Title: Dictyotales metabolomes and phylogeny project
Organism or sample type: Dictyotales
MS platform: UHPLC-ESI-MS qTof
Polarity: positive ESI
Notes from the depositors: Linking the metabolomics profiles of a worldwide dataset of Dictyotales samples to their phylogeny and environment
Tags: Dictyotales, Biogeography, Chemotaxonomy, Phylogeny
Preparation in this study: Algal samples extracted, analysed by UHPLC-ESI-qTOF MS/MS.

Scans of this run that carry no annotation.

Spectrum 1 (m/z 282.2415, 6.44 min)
[46.0650] 72 | [67.0548] 100 |
[81.0688] 54 | [85.0288] 49 |
[93.0683] 64 | [95.0861] 58 |
[103.0577] 52 | [107.0847] 72 |
[123.0429] 59 | [123.1190] 48 |
[131.9454] 48 | [142.0826] 67 |
[175.9353] 51 | [179.0368] 76 |
[180.9068] 45 | [204.1845] 70 |
[209.0069] 63 | [269.2409] 61

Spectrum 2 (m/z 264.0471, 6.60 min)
[95.0841] 79 | [105.0725] 100 |
[107.0854] 75 | [109.0677] 52 |
[109.1005] 73 | [112.9667] 52 |
[118.0756] 52 | [119.0864] 68 |
[121.1036] 87 | [134.0095] 52 |
[151.1513] 67 | [169.0589] 60 |
[169.0676] 54 | [174.0596] 54 |
[175.1566] 75 | [203.1237] 73 |
[203.1799] 75 | [262.2110] 83

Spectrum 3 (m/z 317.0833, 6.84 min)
[81.0682] 21 | [112.0519] 34 |
[115.0587] 17 | [135.0778] 17 |
[149.0644] 15 | [169.0090] 27 |
[199.0687] 16 | [203.9541] 15 |
[209.0365] 17 | [211.0220] 100 |
[234.9724] 15 | [237.0370] 17 |
[251.0591] 21 | [255.0612] 38 |
[284.9332] 33 | [285.0627] 38 |
[296.9175] 21 | [317.0840] 28

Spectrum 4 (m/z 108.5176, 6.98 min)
[54.0331] 10 | [54.9393] 10 |
[56.9636] 9 | [60.0431] 7 |
[70.9401] 8 | [72.9379] 19 |
[74.9959] 8 | [76.9946] 7 |
[80.9465] 10 | [81.9365] 18 |
[86.0048] 14 | [87.0040] 100 |
[90.9475] 52 | [91.0555] 9 |
[92.0472] 7 | [96.0096] 38 |
[97.0097] 16 | [99.9528] 8

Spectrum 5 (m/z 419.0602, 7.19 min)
[169.0484] 17 | [182.0961] 19 |
[207.0320] 19 | [215.0409] 17 |
[217.9997] 24 | [221.0137] 19 |
[221.0459] 21 | [251.0611] 16 |
[263.0229] 57 | [264.0188] 22 |
[275.0247] 41 | [277.0410] 45 |
[317.0414] 21 | [343.0390] 20 |
[347.0361] 18 | [359.0427] 29 |
[370.8678] 25 | [419.0647] 100

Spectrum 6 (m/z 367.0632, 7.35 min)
[96.0784] 14 | [99.0446] 23 |
[133.0722] 20 | [164.0148] 18 |
[171.0666] 16 | [174.1158] 23 |
[196.0310] 21 | [207.0315] 25 |
[209.1316] 17 | [221.0424] 16 |
[239.1759] 13 | [242.0764] 16 |
[293.0242] 22 | [300.0590] 14 |
[318.0453] 16 | [323.0808] 13 |
[365.2025] 14 | [367.0645] 100

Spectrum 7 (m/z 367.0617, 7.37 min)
[91.0540] 14 | [94.0457] 21 |
[107.0865] 25 | [142.0866] 18 |
[194.0241] 14 | [195.0186] 16 |
[196.0413] 27 | [197.1294] 17 |
[203.9603] 13 | [225.9197] 16 |
[257.1865] 19 | [293.0146] 18 |
[300.0187] 13 | [308.0535] 24 |
[323.0828] 31 | [365.1851] 22 |
[365.2173] 15 | [367.0664] 100

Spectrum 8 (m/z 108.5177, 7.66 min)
[55.0578] 10 | [55.9326] 10 |
[71.9335] 10 | [72.9371] 32 |
[77.9994] 27 | [87.0034] 88 |
[88.0731] 11 | [89.9393] 34 |
[90.9469] 24 | [92.0484] 12 |
[94.0418] 13 | [95.0090] 10 |
[96.0092] 100 | [97.0102] 27 |
[97.0309] 12 | [99.9466] 16 |
[106.0147] 23 | [106.9659] 22

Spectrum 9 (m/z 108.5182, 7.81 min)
[55.9337] 19 | [57.9345] 15 |
[60.9583] 7 | [71.9277] 12 |
[71.9445] 25 | [72.9362] 16 |
[87.0037] 100 | [90.9470] 40 |
[93.9545] 19 | [94.0154] 15 |
[95.0126] 10 | [96.0089] 80 |
[97.0090] 55 | [99.9488] 24 |
[104.0193] 26 | [105.0133] 7 |
[106.0154] 12

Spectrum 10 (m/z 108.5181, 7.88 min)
[53.0391] 13 | [55.9349] 10 |
[56.9643] 16 | [67.0560] 5 |
[71.9530] 9 | [72.9382] 18 |
[87.0039] 100 | [88.0224] 6 |
[90.9489] 32 | [93.0194] 9 |
[96.0099] 46 | [97.0097] 57 |
[99.9487] 31 | [100.0296] 10 |
[102.9555] 5 | [105.0134] 6 |
[106.0148] 13

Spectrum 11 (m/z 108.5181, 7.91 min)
[56.0172] 11 | [57.0801] 5 |
[57.9350] 9 | [70.9402] 5 |
[77.0401] 6 | [81.9383] 5 |
[87.0041] 100 | [89.9503] 7 |
[90.9477] 23 | [95.0120] 7 |
[96.0097] 70 | [96.0892] 6 |
[96.9833] 9 | [97.0095] 46 |
[99.9479] 32 | [104.9888] 7 |
[106.0154] 17 | [106.9656] 16

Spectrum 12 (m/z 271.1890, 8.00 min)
[91.0536] 10 | [95.0862] 7 |
[107.0859] 7 | [109.9780] 9 |
[123.1155] 7 | [165.9809] 8 |
[167.9926] 9 | [171.0135] 7 |
[181.0349] 10 | [197.1394] 9 |
[201.1096] 8 | [225.2326] 12 |
[226.8967] 7 | [231.0753] 7 |
[233.1586] 10 | [237.1796] 8 |
[260.2474] 9 | [271.1877] 100
